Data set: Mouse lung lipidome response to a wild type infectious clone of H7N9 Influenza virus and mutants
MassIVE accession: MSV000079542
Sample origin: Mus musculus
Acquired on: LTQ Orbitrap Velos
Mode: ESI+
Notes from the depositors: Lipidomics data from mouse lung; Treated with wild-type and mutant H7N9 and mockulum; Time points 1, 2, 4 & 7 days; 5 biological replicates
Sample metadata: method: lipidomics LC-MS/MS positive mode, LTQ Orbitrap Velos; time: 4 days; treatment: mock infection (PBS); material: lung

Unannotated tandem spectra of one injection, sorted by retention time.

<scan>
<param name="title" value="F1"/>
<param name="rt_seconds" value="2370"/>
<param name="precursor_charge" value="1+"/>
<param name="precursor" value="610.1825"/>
<m_z>149.045 163.060 221.084 239.095 281.051 285.010 299.062 355.070 400.984 415.037</m_z>
<intensity>17.71 7.43 30.22 11.87 15.59 30.83 20.03 100.00 12.94 8.17</intensity>
</scan>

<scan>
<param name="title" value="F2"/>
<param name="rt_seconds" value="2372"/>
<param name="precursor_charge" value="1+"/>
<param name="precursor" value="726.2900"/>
<m_z>184.003 453.289 585.557 628.502 663.586 666.611 667.613 681.572 707.899 708.638</m_z>
<intensity>100.00 6.57 30.40 19.97 11.45 9.08 18.21 18.63 7.35 23.39</intensity>
</scan>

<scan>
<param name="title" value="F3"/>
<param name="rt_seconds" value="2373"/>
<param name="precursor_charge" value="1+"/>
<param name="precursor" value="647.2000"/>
<m_z>358.130 359.178 373.182 375.085 449.088 451.058 599.055 603.667 613.084 630.543</m_z>
<intensity>12.20 15.92 15.25 20.99 11.57 12.38 100.00 9.68 23.23 18.10</intensity>
</scan>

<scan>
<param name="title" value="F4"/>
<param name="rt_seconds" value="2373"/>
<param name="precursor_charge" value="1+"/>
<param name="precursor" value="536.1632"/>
<m_z>149.045 167.055 221.084 223.064 281.051 299.062 341.018 344.976 359.029 415.037</m_z>
<intensity>71.48 15.03 13.65 10.06 79.54 100.00 10.60 33.76 12.02 18.47</intensity>
</scan>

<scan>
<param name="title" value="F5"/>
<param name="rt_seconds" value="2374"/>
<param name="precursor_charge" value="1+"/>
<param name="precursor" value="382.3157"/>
<m_z>103.075 111.004 119.070 126.013 253.943 270.822 345.226 382.313</m_z>
<intensity>100.00 3.27 4.22 3.33 3.38 3.43 3.31 13.37</intensity>
</scan>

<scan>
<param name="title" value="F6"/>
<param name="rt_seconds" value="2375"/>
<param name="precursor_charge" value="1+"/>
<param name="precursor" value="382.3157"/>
<m_z>102.994 175.026 220.163 322.146 323.231 337.221 346.320 347.320 364.314 365.271</m_z>
<intensity>100.00 73.34 4.77 7.73 2.68 37.60 3.21 3.07 26.10 9.42</intensity>
</scan>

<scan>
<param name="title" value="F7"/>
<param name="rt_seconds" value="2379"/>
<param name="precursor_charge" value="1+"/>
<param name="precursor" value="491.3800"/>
<m_z>403.069 404.037 428.263 433.211 445.413 446.314 447.284 473.395 474.348 482.893</m_z>
<intensity>14.22 5.29 3.13 3.49 15.92 100.00 3.57 16.00 3.32 3.45</intensity>
</scan>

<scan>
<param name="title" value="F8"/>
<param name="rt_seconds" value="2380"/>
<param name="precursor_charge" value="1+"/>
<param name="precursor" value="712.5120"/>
<m_z>263.147 301.308 361.278 375.275 393.280 450.428 576.611 649.452 667.628 694.434</m_z>
<intensity>27.60 27.31 33.42 30.72 33.44 38.50 100.00 25.74 32.64 34.28</intensity>
</scan>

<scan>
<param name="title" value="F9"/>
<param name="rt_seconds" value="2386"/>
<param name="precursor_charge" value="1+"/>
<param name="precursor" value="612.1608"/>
<m_z>149.045 221.084 239.095 285.010 287.007 299.062 355.070 356.071 357.068 402.982</m_z>
<intensity>26.81 31.23 15.56 31.15 21.96 20.85 58.25 34.20 100.00 15.33</intensity>
</scan>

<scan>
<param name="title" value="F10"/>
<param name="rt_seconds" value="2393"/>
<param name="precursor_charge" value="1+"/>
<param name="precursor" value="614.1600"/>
<m_z>281.047 282.077 282.999 297.019 298.118 299.061 357.064 359.090 596.363 597.148</m_z>
<intensity>17.50 11.57 19.21 23.07 7.70 21.45 20.48 7.85 31.91 100.00</intensity>
</scan>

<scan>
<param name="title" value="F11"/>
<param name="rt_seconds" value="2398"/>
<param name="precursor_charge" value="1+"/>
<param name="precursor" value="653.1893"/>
<m_z>447.242 468.507 563.508 589.466 595.599 597.289 607.652 635.525 636.449 637.286</m_z>
<intensity>77.85 100.00 48.72 44.12 46.29 58.80 67.73 76.53 49.91 73.87</intensity>
</scan>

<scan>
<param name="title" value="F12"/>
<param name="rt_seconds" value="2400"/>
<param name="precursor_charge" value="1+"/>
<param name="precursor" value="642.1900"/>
<m_z>223.008 282.991 297.037 299.060 355.004 371.062 445.172 593.202 597.088 607.268</m_z>
<intensity>17.75 16.61 24.30 21.70 45.85 65.82 30.49 100.00 31.57 19.41</intensity>
</scan>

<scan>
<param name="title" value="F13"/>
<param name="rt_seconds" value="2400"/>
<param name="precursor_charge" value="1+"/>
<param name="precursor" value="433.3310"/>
<m_z>99.060 127.045 141.057 148.938 275.035 289.048 293.117 307.167 320.928 322.939</m_z>
<intensity>12.12 46.14 54.05 14.51 100.00 98.19 14.59 14.00 5.84 3.30</intensity>
</scan>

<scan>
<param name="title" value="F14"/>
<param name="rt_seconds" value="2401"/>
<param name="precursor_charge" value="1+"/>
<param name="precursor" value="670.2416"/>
<m_z>223.034 355.053 371.078 429.079 445.075 577.213 592.513 593.168 607.316 625.388</m_z>
<intensity>14.14 100.00 73.19 7.72 48.61 9.42 12.33 91.65 16.09 12.87</intensity>
</scan>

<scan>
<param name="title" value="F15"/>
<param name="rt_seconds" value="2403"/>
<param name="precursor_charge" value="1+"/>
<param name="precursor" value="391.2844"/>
<m_z>71.101 113.059 148.941 166.977 260.980 279.097 373.313</m_z>
<intensity>12.30 33.89 95.07 22.24 21.41 100.00 6.95</intensity>
</scan>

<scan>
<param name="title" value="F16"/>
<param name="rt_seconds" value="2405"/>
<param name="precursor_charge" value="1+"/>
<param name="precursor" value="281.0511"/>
<m_z>123.064 163.177 183.118 208.879 211.165 219.029 221.079 223.214 245.222 263.122</m_z>
<intensity>4.60 7.80 5.85 4.79 3.94 3.92 93.60 6.13 6.42 100.00</intensity>
</scan>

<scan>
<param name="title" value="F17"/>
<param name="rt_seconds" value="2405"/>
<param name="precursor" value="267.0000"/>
<m_z>98.984 100.868 123.116 138.070 165.933 169.086 209.119 249.187 264.751 267.000</m_z>
<intensity>4.50 1.52 1.65 1.46 1.42 3.61 1.46 2.09 1.33 100.00</intensity>
</scan>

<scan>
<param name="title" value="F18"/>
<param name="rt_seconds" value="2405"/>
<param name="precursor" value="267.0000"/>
<m_z>123.075 151.117 155.093 203.250 207.163 209.147 211.081 221.209 225.174 249.155</m_z>
<intensity>15.45 7.91 11.32 7.63 7.67 12.48 31.49 9.31 9.14 100.00</intensity>
</scan>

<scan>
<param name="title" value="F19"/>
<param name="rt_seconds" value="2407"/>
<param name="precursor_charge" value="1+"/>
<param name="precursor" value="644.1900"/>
<m_z>283.068 299.077 355.091 357.121 371.027 373.132 447.124 595.036 599.182 609.226</m_z>
<intensity>9.94 12.56 13.33 18.49 14.55 26.44 16.03 100.00 17.87 11.11</intensity>
</scan>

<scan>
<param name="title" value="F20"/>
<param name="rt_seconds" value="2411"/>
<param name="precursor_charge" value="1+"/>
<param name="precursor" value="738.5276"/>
<m_z>199.009 375.323 553.637 597.621 657.713 675.494 678.686 693.455 720.574 721.608</m_z>
<intensity>20.98 45.78 37.48 100.00 20.07 28.96 24.82 57.23 75.24 20.78</intensity>
</scan>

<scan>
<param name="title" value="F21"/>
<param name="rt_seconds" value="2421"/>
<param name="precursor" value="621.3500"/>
<m_z>160.996 224.976 228.993 238.997 281.070 337.137 415.144 416.080 509.186 565.253</m_z>
<intensity>5.30 16.62 10.22 16.59 5.26 14.45 100.00 7.40 7.00 35.63</intensity>
</scan>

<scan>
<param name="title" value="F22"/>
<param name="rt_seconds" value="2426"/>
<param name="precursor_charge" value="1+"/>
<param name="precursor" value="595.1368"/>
<m_z>184.039 195.033 355.157 356.087 531.591 537.210 549.474 576.542 577.472 578.191</m_z>
<intensity>21.70 10.63 20.39 17.91 11.88 18.09 18.23 70.70 100.00 14.17</intensity>
</scan>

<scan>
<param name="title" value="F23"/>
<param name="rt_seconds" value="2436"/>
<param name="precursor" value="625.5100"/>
<m_z>239.183 313.256 314.270 315.236 339.326 368.346 369.231 519.192 520.159 607.478</m_z>
<intensity>8.56 31.47 32.20 14.51 19.86 10.77 8.52 17.29 100.00 9.64</intensity>
</scan>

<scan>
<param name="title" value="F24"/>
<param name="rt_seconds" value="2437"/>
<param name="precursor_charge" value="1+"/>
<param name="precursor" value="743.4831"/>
<m_z>194.956 413.285 487.228 549.508 550.263 571.485 572.350 589.575 645.585 725.541</m_z>
<intensity>100.00 2.35 2.84 79.35 2.36 96.97 2.54 7.38 2.97 7.66</intensity>
</scan>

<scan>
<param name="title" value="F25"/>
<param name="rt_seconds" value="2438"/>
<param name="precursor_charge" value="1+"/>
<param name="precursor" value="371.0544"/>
<m_z>128.996 147.013 195.002 241.099 259.109 294.958 310.961 328.969 353.035 355.062</m_z>
<intensity>8.37 9.95 27.76 10.87 29.69 13.45 9.90 100.00 28.25 81.54</intensity>
</scan>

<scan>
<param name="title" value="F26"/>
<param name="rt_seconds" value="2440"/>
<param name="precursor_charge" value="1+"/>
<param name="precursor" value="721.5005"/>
<m_z>184.015 549.517 578.599 595.510 622.451 623.696 661.472 663.427 676.497 703.436</m_z>
<intensity>74.80 20.08 35.30 20.46 39.99 25.88 20.50 25.29 27.91 100.00</intensity>
</scan>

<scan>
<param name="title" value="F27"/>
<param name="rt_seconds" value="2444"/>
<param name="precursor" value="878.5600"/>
<m_z>286.983 605.668 693.613 780.603 791.438 792.473 818.513 843.840 860.501 861.728</m_z>
<intensity>51.22 26.05 100.00 21.09 88.53 24.77 20.61 25.02 59.33 20.13</intensity>
</scan>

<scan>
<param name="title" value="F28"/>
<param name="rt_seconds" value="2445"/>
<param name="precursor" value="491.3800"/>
<m_z>403.057 417.154 428.235 431.390 433.343 445.375 446.372 473.473</m_z>
<intensity>9.99 2.22 2.04 2.15 3.16 11.41 100.00 10.77</intensity>
</scan>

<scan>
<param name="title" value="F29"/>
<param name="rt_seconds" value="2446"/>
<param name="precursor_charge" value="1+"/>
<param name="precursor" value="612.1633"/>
<m_z>223.063 225.042 262.943 281.051 285.009 297.082 299.062 355.070 357.067 400.980</m_z>
<intensity>56.64 17.25 4.21 71.58 9.33 9.53 87.45 100.00 9.01 4.04</intensity>
</scan>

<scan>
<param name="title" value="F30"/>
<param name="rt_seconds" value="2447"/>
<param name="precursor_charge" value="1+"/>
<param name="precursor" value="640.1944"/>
<m_z>281.028 297.014 297.719 299.014 355.011 371.218 373.018 594.582 595.271 622.112</m_z>
<intensity>78.96 100.00 5.30 29.05 45.65 15.22 26.83 33.28 74.95 9.34</intensity>
</scan>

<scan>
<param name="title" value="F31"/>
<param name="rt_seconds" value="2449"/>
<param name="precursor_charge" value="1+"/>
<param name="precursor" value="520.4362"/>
<m_z>390.087 416.007 417.118 430.068 457.286 475.235 502.366 503.368 504.158 520.438</m_z>
<intensity>15.23 17.92 13.89 46.24 22.75 100.00 61.08 54.05 57.57 16.42</intensity>
</scan>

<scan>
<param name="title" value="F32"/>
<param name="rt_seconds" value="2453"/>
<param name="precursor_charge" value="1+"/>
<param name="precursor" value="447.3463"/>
<m_z>85.095 99.107 141.074 149.014 166.947 289.057 307.144 307.781 431.177</m_z>
<intensity>25.54 15.48 85.64 5.19 6.68 71.78 100.00 4.96 3.62</intensity>
</scan>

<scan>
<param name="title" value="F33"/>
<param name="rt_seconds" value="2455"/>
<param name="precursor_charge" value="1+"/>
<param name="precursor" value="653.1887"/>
<m_z>341.328 447.266 468.482 589.681 590.650 595.438 597.263 634.791 635.601 636.918</m_z>
<intensity>56.30 98.79 37.37 33.79 53.48 35.90 50.93 36.00 100.00 27.16</intensity>
</scan>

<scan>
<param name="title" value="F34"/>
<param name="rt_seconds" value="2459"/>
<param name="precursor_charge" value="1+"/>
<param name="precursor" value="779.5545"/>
<m_z>184.114 231.066 339.192 525.295 549.646 594.567 625.538 705.561 719.569 761.596</m_z>
<intensity>12.36 30.20 18.48 35.91 19.04 15.16 29.74 12.30 13.90 100.00</intensity>
</scan>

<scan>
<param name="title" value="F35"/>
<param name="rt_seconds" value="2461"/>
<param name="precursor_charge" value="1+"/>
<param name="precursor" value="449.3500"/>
<m_z>85.119 99.019 141.088 142.045 289.125 290.093 291.094 308.125 309.120 313.167</m_z>
<intensity>32.52 22.96 76.61 61.28 26.81 61.38 54.79 78.61 100.00 44.48</intensity>
</scan>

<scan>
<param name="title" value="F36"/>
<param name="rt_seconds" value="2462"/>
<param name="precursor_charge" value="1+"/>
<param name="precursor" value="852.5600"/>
<m_z>523.234 524.282 667.617 698.480 765.447 767.560 789.602 794.592 834.552 835.648</m_z>
<intensity>23.14 24.83 100.00 17.44 24.56 40.58 19.78 88.53 51.61 19.48</intensity>
</scan>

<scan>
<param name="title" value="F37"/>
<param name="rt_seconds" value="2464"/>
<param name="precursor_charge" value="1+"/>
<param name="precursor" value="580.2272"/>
<m_z>371.066 445.163 482.477 517.509 520.103 522.499 534.882 535.558 562.561 563.980</m_z>
<intensity>100.00 49.90 19.53 15.93 9.25 9.42 9.80 30.22 69.82 37.13</intensity>
</scan>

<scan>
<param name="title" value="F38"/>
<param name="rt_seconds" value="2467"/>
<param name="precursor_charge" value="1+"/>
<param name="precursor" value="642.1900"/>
<m_z>194.959 281.064 282.034 299.189 355.095 357.022 371.075 445.200 593.211 597.020</m_z>
<intensity>22.56 26.59 17.99 18.64 33.72 16.21 48.80 19.75 100.00 25.37</intensity>
</scan>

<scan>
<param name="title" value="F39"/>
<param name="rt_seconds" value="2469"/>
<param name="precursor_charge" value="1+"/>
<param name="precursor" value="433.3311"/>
<m_z>85.109 99.092 127.077 141.099 148.996 275.058 289.081 293.171 307.219 320.910</m_z>
<intensity>25.51 12.27 40.97 55.96 45.31 100.00 91.65 17.48 23.27 18.26</intensity>
</scan>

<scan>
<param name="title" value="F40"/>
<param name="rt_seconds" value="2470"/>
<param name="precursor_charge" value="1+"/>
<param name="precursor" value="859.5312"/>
<m_z>283.000 313.258 343.301 547.238 599.544 673.589 674.573 772.539 799.536 841.547</m_z>
<intensity>4.50 5.76 4.02 4.61 100.00 2.85 23.68 10.03 3.06 6.98</intensity>
</scan>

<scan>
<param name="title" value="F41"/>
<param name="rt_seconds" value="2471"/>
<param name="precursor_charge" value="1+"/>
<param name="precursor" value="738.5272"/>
<m_z>375.240 482.380 553.475 566.523 597.657 615.594 657.584 675.506 680.455 720.598</m_z>
<intensity>100.00 29.65 30.27 39.68 41.87 31.36 30.78 58.61 40.05 74.92</intensity>
</scan>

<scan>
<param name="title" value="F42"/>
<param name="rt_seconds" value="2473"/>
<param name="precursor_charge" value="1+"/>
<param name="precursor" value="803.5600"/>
<m_z>172.932 177.189 184.073 185.077 219.174 220.177 221.180 298.880 341.730 414.207</m_z>
<intensity>4.07 4.06 100.00 14.70 51.81 42.43 7.50 4.58 4.51 4.16</intensity>
</scan>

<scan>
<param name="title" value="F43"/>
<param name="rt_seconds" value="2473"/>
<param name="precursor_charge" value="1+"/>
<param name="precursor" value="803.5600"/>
<m_z>203.057 204.146 219.105 220.098 221.100 729.529 730.521 784.659 785.792 786.579</m_z>
<intensity>7.15 6.13 100.00 80.42 23.40 5.69 16.81 4.94 27.86 63.28</intensity>
</scan>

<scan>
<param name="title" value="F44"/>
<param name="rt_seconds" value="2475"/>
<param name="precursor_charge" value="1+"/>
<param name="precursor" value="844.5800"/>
<m_z>339.332 363.320 625.612 649.544 659.614 660.621 672.443 781.494 788.509 826.599</m_z>
<intensity>9.28 6.54 8.01 46.12 100.00 5.28 8.84 7.06 7.48 15.77</intensity>
</scan>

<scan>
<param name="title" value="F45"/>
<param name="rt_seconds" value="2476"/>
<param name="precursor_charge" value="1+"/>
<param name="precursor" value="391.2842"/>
<m_z>113.137 148.976 167.016 233.082 261.036 278.008 279.113 279.993 346.225 373.367</m_z>
<intensity>38.38 97.85 19.98 2.63 23.88 2.57 100.00 3.06 2.38 7.44</intensity>
</scan>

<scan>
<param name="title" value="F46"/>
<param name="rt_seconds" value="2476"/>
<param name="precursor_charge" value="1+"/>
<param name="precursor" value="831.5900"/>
<m_z>118.963 184.073 211.034 219.174 220.177 221.181 244.843 323.800 355.154 697.628</m_z>
<intensity>2.27 23.43 2.19 100.00 77.00 15.84 2.58 2.39 2.54 2.42</intensity>
</scan>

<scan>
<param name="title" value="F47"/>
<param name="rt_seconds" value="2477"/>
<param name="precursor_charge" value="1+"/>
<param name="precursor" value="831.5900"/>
<m_z>203.107 204.170 219.090 220.104 221.143 645.438 646.532 771.555 813.508 814.279</m_z>
<intensity>10.94 5.41 100.00 89.40 17.30 6.16 21.41 5.46 11.14 5.07</intensity>
</scan>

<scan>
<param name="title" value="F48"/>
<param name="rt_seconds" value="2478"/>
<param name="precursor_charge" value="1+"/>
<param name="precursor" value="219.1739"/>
<m_z>145.011 149.049 159.147 163.078 177.136 178.043 191.191 201.190 202.113 203.175</m_z>
<intensity>40.55 20.96 38.11 55.66 21.53 25.59 30.79 100.00 52.10 70.75</intensity>
</scan>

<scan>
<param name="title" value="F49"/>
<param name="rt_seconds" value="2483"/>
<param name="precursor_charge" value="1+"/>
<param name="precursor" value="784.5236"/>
<m_z>184.071 516.353 599.548 600.541 643.666 697.577 725.655 728.563 766.600 767.423</m_z>
<intensity>32.35 6.63 100.00 5.48 8.80 5.49 11.36 5.33 23.68 5.40</intensity>
</scan>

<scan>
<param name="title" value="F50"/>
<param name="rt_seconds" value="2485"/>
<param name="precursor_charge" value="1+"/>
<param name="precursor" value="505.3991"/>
<m_z>221.102 281.112 282.056 283.077 417.193 447.362 459.496 460.422 487.583 489.055</m_z>
<intensity>18.86 93.21 43.97 84.77 37.57 21.29 18.58 46.92 99.22 100.00</intensity>
</scan>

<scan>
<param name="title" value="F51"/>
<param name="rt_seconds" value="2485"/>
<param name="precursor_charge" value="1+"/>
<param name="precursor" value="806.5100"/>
<m_z>152.007 184.073 219.174 241.156 370.174 588.340 806.507</m_z>
<intensity>8.65 12.56 6.68 6.80 29.98 19.52 100.00</intensity>
</scan>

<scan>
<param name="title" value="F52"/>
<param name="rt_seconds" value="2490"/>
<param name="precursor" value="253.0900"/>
<m_z>169.017 175.129 193.145 194.996 197.141 207.226 210.167 210.984 217.101 235.094</m_z>
<intensity>10.42 7.68 21.62 91.94 9.28 9.28 4.84 77.39 13.23 100.00</intensity>
</scan>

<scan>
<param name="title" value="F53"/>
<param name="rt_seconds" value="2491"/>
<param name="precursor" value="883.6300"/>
<m_z>282.965 283.935 601.541 621.627 622.570 623.504 698.626 796.571 797.673 865.656</m_z>
<intensity>27.00 8.73 12.13 13.65 18.18 100.00 5.56 10.99 6.52 8.01</intensity>
</scan>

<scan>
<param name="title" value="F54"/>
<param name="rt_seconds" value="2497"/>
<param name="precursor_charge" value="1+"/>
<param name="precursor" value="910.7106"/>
<m_z>282.957 648.505 649.566 650.502 651.665 765.546 791.764 823.815 892.689 893.456</m_z>
<intensity>16.70 47.27 53.27 100.00 13.16 25.54 17.66 17.19 23.66 13.11</intensity>
</scan>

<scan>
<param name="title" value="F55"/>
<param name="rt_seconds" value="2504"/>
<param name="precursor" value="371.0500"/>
<m_z>128.982 146.991 194.967 241.100 259.175 294.975 310.972 328.998 353.120 355.021</m_z>
<intensity>11.04 10.01 21.45 12.16 41.87 10.58 10.03 100.00 24.49 48.51</intensity>
</scan>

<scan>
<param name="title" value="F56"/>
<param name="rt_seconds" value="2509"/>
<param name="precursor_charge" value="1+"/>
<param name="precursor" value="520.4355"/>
<m_z>390.238 439.329 447.391 457.246 462.420 474.382 475.355 502.407 503.380 504.127</m_z>
<intensity>14.89 15.64 15.92 37.11 17.72 16.09 100.00 93.90 59.86 17.85</intensity>
</scan>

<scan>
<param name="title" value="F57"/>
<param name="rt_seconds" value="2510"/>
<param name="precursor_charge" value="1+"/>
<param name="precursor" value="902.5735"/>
<m_z>286.965 455.357 470.323 717.621 815.496 816.541 817.588 867.126 884.669 902.569</m_z>
<intensity>100.00 20.32 57.42 32.08 34.86 32.47 62.55 30.32 52.98 41.41</intensity>
</scan>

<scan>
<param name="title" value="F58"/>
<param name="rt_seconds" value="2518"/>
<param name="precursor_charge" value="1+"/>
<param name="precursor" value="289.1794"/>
<m_z>107.069 225.016 228.158 229.157 231.192 233.248 244.191 247.132 271.224 272.210</m_z>
<intensity>33.30 17.58 15.55 18.27 16.60 11.91 43.09 33.89 100.00 23.68</intensity>
</scan>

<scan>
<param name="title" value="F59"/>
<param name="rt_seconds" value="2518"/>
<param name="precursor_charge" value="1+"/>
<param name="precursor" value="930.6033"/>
<m_z>268.979 286.990 287.993 305.000</m_z>
<intensity>2.35 100.00 14.15 5.20</intensity>
</scan>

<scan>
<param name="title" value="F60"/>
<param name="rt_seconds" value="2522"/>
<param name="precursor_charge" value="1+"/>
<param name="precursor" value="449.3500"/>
<m_z>85.106 99.087 141.067 142.087 289.158 290.144 291.106 308.139 309.132 313.191</m_z>
<intensity>31.59 26.25 91.80 76.03 40.50 91.65 100.00 45.43 45.07 17.82</intensity>
</scan>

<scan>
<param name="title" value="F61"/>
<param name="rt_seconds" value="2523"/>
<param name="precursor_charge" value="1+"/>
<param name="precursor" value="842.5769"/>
<m_z>387.286 622.534 625.556 655.684 656.621 657.606 658.383 761.586 779.539 824.597</m_z>
<intensity>5.73 5.69 7.45 7.54 10.80 100.00 4.49 2.48 2.30 12.18</intensity>
</scan>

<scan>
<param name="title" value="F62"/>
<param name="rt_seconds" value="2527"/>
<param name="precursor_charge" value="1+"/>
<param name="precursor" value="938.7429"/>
<m_z>587.561 793.094 816.453 851.525 878.640 879.430 880.604 894.038 920.565 921.537</m_z>
<intensity>37.94 100.00 48.53 40.34 53.25 75.10 89.72 39.23 71.80 95.51</intensity>
</scan>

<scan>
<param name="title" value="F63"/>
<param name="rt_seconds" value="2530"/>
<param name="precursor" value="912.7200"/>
<m_z>649.617 652.662 727.587 792.556 793.614 825.800 849.368 853.461 894.746 895.586</m_z>
<intensity>100.00 23.23 27.32 19.97 13.68 14.84 23.83 12.17 25.81 22.95</intensity>
</scan>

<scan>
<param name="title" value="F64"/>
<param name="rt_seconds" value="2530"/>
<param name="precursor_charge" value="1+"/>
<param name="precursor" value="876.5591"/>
<m_z>95.086 184.073 198.974 216.985 485.204 513.265 534.183 535.232 717.443 791.480</m_z>
<intensity>5.33 22.29 100.00 8.84 7.86 7.71 5.53 7.46 6.00 71.83</intensity>
</scan>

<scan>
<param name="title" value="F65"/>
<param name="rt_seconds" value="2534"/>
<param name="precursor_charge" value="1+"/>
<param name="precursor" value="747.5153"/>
<m_z>94.085 105.088 130.028 163.980 184.073 185.077 257.220 327.683 595.279 624.860</m_z>
<intensity>4.39 3.82 5.29 4.13 100.00 12.95 3.99 3.98 4.55 6.04</intensity>
</scan>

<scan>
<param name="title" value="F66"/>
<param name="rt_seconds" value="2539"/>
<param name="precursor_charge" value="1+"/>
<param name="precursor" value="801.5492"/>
<m_z>183.949 203.094 219.068 560.190 616.391 629.479 727.779 728.456 783.703 784.518</m_z>
<intensity>15.56 8.91 100.00 5.29 7.06 16.47 4.95 6.51 23.03 38.77</intensity>
</scan>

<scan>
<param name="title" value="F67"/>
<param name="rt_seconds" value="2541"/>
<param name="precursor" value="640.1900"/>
<m_z>223.063 225.043 281.051 297.082 299.062 355.070 371.102 447.333 459.740 528.059</m_z>
<intensity>36.30 3.87 38.72 22.19 47.63 100.00 7.67 3.96 2.52 2.60</intensity>
</scan>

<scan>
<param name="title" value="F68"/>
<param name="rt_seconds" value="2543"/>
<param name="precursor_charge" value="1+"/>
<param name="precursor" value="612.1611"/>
<m_z>149.045 221.084 223.064 225.043 281.051 285.010 299.062 355.070 356.070 357.068</m_z>
<intensity>13.50 16.74 44.63 15.25 45.04 24.43 53.61 100.00 20.29 50.63</intensity>
</scan>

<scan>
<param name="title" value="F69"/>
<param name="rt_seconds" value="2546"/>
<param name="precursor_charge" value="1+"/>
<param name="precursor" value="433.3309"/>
<m_z>85.094 127.045 141.046 148.960 275.066 289.049 293.125 307.242 320.924 322.923</m_z>
<intensity>22.72 48.05 54.93 31.88 100.00 93.46 17.74 16.89 36.96 29.27</intensity>
</scan>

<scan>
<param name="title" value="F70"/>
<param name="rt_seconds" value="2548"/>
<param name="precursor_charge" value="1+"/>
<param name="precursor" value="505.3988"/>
<m_z>281.080 283.102 311.312 417.087 459.514 460.339 487.504 488.343 489.409 496.919</m_z>
<intensity>31.45 76.95 21.75 25.20 26.98 73.68 100.00 18.95 43.70 35.91</intensity>
</scan>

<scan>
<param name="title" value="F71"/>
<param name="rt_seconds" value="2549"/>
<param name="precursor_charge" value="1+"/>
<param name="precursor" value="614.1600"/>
<m_z>281.078 283.076 297.061 298.128 299.054 301.075 357.090 371.098 373.157 597.063</m_z>
<intensity>10.17 9.60 10.83 6.29 16.59 6.12 9.98 4.61 10.82 100.00</intensity>
</scan>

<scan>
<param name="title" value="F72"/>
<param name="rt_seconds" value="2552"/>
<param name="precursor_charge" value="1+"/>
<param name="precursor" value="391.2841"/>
<m_z>113.076 148.944 166.969 260.996 279.107 373.245</m_z>
<intensity>31.20 100.00 21.88 24.08 98.19 7.14</intensity>
</scan>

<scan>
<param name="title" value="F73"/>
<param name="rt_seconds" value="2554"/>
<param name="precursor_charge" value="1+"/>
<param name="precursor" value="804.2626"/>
<m_z>280.984 297.021 340.990 355.127 371.081 429.089 445.086 503.087 519.199 741.062</m_z>
<intensity>42.77 18.03 15.16 47.88 55.03 67.19 49.27 100.00 25.24 67.87</intensity>
</scan>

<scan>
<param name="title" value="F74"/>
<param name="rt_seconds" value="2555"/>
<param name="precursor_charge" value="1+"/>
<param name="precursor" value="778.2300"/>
<m_z>281.099 371.088 372.150 373.101 431.181 447.253 503.138 505.213 742.580 743.213</m_z>
<intensity>11.12 14.49 11.70 15.64 14.66 15.73 14.12 34.35 31.69 100.00</intensity>
</scan>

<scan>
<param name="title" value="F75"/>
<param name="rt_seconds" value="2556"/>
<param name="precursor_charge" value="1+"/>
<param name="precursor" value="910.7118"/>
<m_z>617.527 650.699 791.609 826.292 850.574 875.327 882.109 892.721 894.235 898.697</m_z>
<intensity>40.62 92.04 100.00 53.47 54.88 45.43 68.60 66.89 67.33 43.90</intensity>
</scan>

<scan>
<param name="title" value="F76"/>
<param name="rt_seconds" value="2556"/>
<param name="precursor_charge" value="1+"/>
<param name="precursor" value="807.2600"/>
<m_z>372.164 373.088 374.177 431.137 447.158 448.121 504.118 505.147 506.120 744.109</m_z>
<intensity>18.09 22.11 19.71 26.25 20.68 19.21 25.90 43.58 51.86 100.00</intensity>
</scan>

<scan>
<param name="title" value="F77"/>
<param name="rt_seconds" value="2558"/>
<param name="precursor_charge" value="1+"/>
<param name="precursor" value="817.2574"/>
<m_z>183.999 599.557 600.582 601.582 633.644 645.649 653.169 737.636 799.795 800.649</m_z>
<intensity>2.12 16.75 100.00 52.93 17.57 2.22 3.73 2.23 2.14 2.62</intensity>
</scan>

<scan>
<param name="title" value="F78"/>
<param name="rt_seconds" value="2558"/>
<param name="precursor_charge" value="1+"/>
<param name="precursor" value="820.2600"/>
<m_z>184.073 195.003 287.721 291.691 447.332 576.482 625.529 626.521 647.498 648.517</m_z>
<intensity>61.87 100.00 5.71 5.66 8.34 6.17 7.14 6.05 13.34 6.41</intensity>
</scan>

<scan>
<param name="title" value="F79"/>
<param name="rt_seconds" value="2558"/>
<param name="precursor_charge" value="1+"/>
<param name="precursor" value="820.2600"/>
<m_z>194.998 602.616 625.496 626.597 635.605 647.493 648.565 761.693 801.663 802.527</m_z>
<intensity>12.27 10.17 29.37 7.86 14.49 100.00 42.09 5.91 6.80 13.53</intensity>
</scan>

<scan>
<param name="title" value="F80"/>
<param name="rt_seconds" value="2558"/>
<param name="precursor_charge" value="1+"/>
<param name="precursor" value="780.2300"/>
<m_z>283.013 372.094 373.152 431.189 433.109 447.235 505.285 506.158 507.242 745.134</m_z>
<intensity>7.57 7.14 11.98 7.04 7.31 11.11 19.67 12.04 19.35 100.00</intensity>
</scan>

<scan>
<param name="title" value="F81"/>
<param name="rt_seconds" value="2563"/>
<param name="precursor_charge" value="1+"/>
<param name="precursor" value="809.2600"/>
<m_z>373.112 431.039 432.095 433.079 505.144 506.156 507.158 508.076 624.546 746.109</m_z>
<intensity>26.29 24.52 26.27 25.81 29.37 35.28 28.30 35.40 49.68 100.00</intensity>
</scan>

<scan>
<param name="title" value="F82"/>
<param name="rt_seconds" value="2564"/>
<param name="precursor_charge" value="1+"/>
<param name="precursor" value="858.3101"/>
<m_z>207.945 283.103 575.570 651.584 673.583 760.655 770.577 771.539 822.734 840.479</m_z>
<intensity>5.20 16.49 5.81 16.77 100.00 7.18 7.38 51.90 5.28 16.88</intensity>
</scan>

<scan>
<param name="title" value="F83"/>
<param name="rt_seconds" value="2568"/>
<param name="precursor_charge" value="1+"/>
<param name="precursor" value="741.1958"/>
<m_z>184.075 600.523 642.693 643.573 681.477 682.520 683.567 696.684 723.565 724.545</m_z>
<intensity>29.73 100.00 38.03 43.78 64.03 53.74 28.52 28.66 86.03 25.91</intensity>
</scan>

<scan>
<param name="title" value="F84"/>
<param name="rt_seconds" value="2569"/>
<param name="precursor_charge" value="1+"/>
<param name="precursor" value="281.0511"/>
<m_z>105.049 207.155 221.100 223.106 235.246 245.147 253.119 263.238 265.111 267.107</m_z>
<intensity>7.06 11.25 24.18 8.80 24.05 37.21 16.97 100.00 12.43 8.25</intensity>
</scan>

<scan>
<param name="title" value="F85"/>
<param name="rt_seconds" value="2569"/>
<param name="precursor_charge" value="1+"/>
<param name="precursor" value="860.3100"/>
<m_z>505.164 599.620 600.666 657.684 675.520 772.780 773.647 802.557 842.447 843.418</m_z>
<intensity>5.92 6.65 17.05 9.78 100.00 19.36 37.28 24.89 20.46 9.48</intensity>
</scan>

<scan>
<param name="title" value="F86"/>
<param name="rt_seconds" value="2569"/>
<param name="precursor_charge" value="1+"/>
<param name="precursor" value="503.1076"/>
<m_z>149.045 167.055 221.084 281.051 299.062 326.966 341.018 344.976 359.029 415.037</m_z>
<intensity>100.00 20.59 20.06 63.96 73.24 12.35 12.34 46.78 15.65 23.74</intensity>
</scan>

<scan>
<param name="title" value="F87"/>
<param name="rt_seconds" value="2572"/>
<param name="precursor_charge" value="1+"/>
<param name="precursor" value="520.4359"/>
<m_z>155.129 280.997 281.999 430.288 447.408 457.365 475.311 502.302 503.274 504.172</m_z>
<intensity>11.90 31.23 20.04 14.17 17.68 15.97 55.96 71.63 42.92 100.00</intensity>
</scan>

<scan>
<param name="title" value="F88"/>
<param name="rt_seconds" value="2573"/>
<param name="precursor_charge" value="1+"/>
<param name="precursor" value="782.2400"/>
<m_z>184.005 747.292</m_z>
<intensity>69.52 100.00</intensity>
</scan>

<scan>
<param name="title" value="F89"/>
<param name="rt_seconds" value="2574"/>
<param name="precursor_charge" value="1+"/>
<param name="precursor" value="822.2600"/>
<m_z>184.038 355.103 371.061 575.522 637.660 648.626 649.543 762.315 803.751 804.612</m_z>
<intensity>40.09 19.34 19.81 58.11 34.79 16.92 63.72 24.04 56.01 100.00</intensity>
</scan>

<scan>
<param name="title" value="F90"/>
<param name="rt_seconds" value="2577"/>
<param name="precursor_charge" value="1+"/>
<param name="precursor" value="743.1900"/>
<m_z>194.953 382.301 383.147 525.352 549.532 601.628 602.595 613.508 684.813 725.468</m_z>
<intensity>39.33 87.99 100.00 19.62 33.74 20.18 70.75 22.78 24.67 57.18</intensity>
</scan>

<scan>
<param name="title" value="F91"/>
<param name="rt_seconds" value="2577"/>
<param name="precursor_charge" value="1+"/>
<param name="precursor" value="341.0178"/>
<m_z>91.058 324.987 326.966 341.018</m_z>
<intensity>0.86 37.06 0.75 100.00</intensity>
</scan>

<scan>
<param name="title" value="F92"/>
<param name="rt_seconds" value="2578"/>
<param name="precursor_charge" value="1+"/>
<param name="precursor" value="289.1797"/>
<m_z>106.147 107.130 163.040 170.947 186.149 229.188 247.118 271.276 272.108 273.018</m_z>
<intensity>74.90 33.62 22.58 27.49 28.49 26.17 30.86 100.00 40.06 42.82</intensity>
</scan>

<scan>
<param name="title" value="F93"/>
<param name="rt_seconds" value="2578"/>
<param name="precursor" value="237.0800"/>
<m_z>116.968 134.979 152.989 195.036 237.083</m_z>
<intensity>100.00 11.43 3.44 98.34 6.27</intensity>
</scan>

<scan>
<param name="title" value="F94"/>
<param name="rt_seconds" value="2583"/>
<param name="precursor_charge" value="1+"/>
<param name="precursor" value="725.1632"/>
<m_z>365.314 599.616 627.665 662.509 665.580 666.711 680.604 706.684 707.611 708.488</m_z>
<intensity>47.84 34.06 100.00 28.65 48.20 87.30 32.52 38.84 71.44 25.18</intensity>
</scan>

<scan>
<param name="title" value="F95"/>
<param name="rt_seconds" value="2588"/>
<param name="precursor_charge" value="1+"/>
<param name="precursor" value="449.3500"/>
<m_z>85.093 99.103 141.032 142.053 143.102 289.073 290.114 291.073 308.146 309.105</m_z>
<intensity>20.87 19.54 72.56 60.01 11.74 44.58 89.31 100.00 15.88 20.39</intensity>
</scan>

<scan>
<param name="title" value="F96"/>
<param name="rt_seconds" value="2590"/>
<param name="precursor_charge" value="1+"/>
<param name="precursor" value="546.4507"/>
<m_z>361.331 445.898 447.321 448.069 459.379 483.324 501.358 511.355 528.338 529.411</m_z>
<intensity>3.31 3.13 100.00 7.09 3.44 9.39 8.16 4.21 27.15 34.23</intensity>
</scan>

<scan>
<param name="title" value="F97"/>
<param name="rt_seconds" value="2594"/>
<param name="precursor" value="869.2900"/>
<m_z>293.141 576.683 609.523 683.803 684.656 771.621 781.614 782.573 809.536 851.671</m_z>
<intensity>6.32 6.49 100.00 6.12 34.52 4.88 4.70 6.06 11.43 11.77</intensity>
</scan>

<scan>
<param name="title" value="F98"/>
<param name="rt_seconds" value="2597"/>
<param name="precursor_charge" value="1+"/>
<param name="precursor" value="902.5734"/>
<m_z>286.963 603.669 717.658 791.597 815.471 816.532 817.647 842.626 884.594 885.668</m_z>
<intensity>85.84 33.13 52.15 41.75 100.00 46.90 37.62 36.87 76.66 38.77</intensity>
</scan>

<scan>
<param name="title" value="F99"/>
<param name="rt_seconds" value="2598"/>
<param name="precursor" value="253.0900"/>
<m_z>151.056 155.058 168.977 193.035 194.993 197.202 207.108 210.976 217.201 235.170</m_z>
<intensity>9.56 6.20 5.40 14.76 69.68 10.70 12.92 100.00 15.38 85.45</intensity>
</scan>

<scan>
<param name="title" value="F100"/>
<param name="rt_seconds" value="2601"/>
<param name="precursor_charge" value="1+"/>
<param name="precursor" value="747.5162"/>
<m_z>124.999 184.073 185.077 433.232 434.234 435.234 463.219 465.240</m_z>
<intensity>2.07 100.00 14.07 2.67 3.91 2.60 5.99 2.79</intensity>
</scan>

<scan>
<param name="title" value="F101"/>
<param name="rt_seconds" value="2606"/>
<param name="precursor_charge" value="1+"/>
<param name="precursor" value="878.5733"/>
<m_z>575.663 594.260 693.578 780.589 791.532 792.535 793.589 818.623 842.656 860.615</m_z>
<intensity>10.49 12.21 35.64 11.47 100.00 16.89 31.40 10.94 8.78 33.40</intensity>
</scan>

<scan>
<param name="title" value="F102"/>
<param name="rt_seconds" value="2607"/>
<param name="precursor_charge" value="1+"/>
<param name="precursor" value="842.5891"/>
<m_z>625.551 626.435 655.670 656.636 657.595 797.585 824.638</m_z>
<intensity>100.00 2.10 2.69 2.83 31.67 2.11 2.29</intensity>
</scan>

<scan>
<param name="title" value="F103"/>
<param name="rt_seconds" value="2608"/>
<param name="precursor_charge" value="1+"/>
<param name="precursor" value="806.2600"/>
<m_z>283.189 371.169 373.143 429.149 431.230 447.074 503.236 504.144 505.227 743.312</m_z>
<intensity>34.64 33.15 73.78 37.67 43.31 62.94 74.85 69.92 100.00 66.55</intensity>
</scan>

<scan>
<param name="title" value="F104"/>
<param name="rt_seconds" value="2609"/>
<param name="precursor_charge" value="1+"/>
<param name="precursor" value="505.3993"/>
<m_z>281.063 281.990 283.062 343.085 417.014 418.073 447.128 460.280 487.412 489.204</m_z>
<intensity>42.60 15.27 48.71 22.57 32.52 8.92 10.05 100.00 27.44 11.24</intensity>
</scan>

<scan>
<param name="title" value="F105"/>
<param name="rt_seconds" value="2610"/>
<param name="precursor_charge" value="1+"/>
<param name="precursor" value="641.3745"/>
<m_z>195.023 297.164 311.377 456.474 581.339 582.429 583.342 596.226 623.311 624.396</m_z>
<intensity>100.00 4.00 4.65 7.10 6.00 5.40 5.94 8.12 17.49 5.17</intensity>
</scan>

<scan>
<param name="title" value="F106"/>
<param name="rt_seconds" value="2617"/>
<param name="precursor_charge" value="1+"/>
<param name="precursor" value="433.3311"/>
<m_z>85.081 127.023 141.077 148.929 275.040 289.022 293.144 307.128 320.920 322.870</m_z>
<intensity>30.10 46.90 52.69 19.86 92.24 100.00 22.67 24.55 55.08 43.80</intensity>
</scan>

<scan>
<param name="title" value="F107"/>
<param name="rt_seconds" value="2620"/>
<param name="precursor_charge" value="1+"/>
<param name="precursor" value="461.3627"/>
<m_z>120.157 123.042 123.118 149.023 154.159 155.163 296.319 341.304 387.173 389.251</m_z>
<intensity>3.46 3.85 3.73 100.00 13.41 5.20 3.94 7.98 4.35 10.16</intensity>
</scan>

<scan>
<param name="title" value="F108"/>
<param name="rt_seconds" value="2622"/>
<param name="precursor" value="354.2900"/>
<m_z>103.077 175.026 266.990 309.272 336.405 337.304 338.874</m_z>
<intensity>100.00 70.65 22.58 4.18 9.58 31.81 2.00</intensity>
</scan>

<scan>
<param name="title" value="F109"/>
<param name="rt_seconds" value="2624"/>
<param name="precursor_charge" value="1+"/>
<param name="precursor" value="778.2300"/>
<m_z>281.081 371.105 373.231 431.129 447.163 503.119 504.138 505.149 742.333 743.194</m_z>
<intensity>12.43 11.30 10.79 13.48 14.73 11.92 12.73 30.98 17.19 100.00</intensity>
</scan>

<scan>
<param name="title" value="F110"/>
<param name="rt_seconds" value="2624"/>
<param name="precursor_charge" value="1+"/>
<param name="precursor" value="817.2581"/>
<m_z>148.821 149.086 184.073 185.077 198.974 240.266 292.916 447.332 524.599 704.687</m_z>
<intensity>5.35 4.80 100.00 9.84 55.86 5.11 5.40 5.36 5.32 5.40</intensity>
</scan>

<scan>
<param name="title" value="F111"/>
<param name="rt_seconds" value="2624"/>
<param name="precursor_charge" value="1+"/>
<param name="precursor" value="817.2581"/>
<m_z>184.053 198.974 537.362 599.547 600.573 631.651 632.701 645.691 757.698 799.799</m_z>
<intensity>38.06 21.41 13.70 64.45 84.57 60.30 100.00 29.42 18.04 14.76</intensity>
</scan>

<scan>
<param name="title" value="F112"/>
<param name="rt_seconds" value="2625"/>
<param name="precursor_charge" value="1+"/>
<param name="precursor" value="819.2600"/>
<m_z>195.042 575.547 601.600 602.571 625.579 633.707 634.694 647.554 654.251 801.739</m_z>
<intensity>6.07 50.34 62.74 75.20 13.49 6.57 20.75 100.00 4.18 4.18</intensity>
</scan>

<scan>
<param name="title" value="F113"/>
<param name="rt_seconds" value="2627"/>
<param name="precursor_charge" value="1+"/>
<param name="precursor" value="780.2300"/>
<m_z>183.966 431.062 505.099 507.204 563.612 639.501 721.565 735.471 745.179 762.531</m_z>
<intensity>35.18 16.22 21.55 23.90 31.01 32.91 37.40 18.85 100.00 16.93</intensity>
</scan>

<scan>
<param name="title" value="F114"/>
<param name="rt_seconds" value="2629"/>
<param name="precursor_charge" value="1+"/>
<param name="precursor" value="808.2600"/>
<m_z>184.038 283.094 357.071 431.157 507.150 623.574 667.714 745.240 789.600 790.522</m_z>
<intensity>17.22 5.98 7.13 6.59 7.40 100.00 10.31 18.58 11.36 9.41</intensity>
</scan>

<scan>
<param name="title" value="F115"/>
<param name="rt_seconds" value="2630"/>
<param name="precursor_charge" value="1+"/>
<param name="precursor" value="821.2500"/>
<m_z>120.966 124.037 184.073 195.003 196.005 222.014 313.274 433.231 621.481 622.486</m_z>
<intensity>17.87 3.59 23.16 26.10 3.82 100.00 5.13 4.48 7.52 7.00</intensity>
</scan>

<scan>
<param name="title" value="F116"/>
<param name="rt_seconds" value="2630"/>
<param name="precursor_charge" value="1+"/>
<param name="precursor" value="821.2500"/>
<m_z>221.929 576.586 577.521 621.495 626.858 648.535 649.597 719.562 720.539 803.653</m_z>
<intensity>79.54 34.33 17.55 33.54 20.30 100.00 20.87 34.69 20.43 16.46</intensity>
</scan>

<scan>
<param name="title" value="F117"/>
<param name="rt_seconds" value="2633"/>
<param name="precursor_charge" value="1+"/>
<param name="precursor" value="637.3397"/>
<m_z>229.028 285.098 297.087 353.144 367.185 375.082 385.212 431.151 432.129 581.283</m_z>
<intensity>6.65 6.54 15.22 22.50 10.49 38.65 4.28 100.00 6.34 19.04</intensity>
</scan>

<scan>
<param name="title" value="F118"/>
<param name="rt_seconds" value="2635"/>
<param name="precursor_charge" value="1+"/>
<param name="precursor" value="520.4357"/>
<m_z>155.157 430.278 439.302 457.384 460.562 475.351 501.793 502.486 503.524 504.256</m_z>
<intensity>13.59 23.94 10.17 21.02 13.17 100.00 19.52 53.47 65.77 24.91</intensity>
</scan>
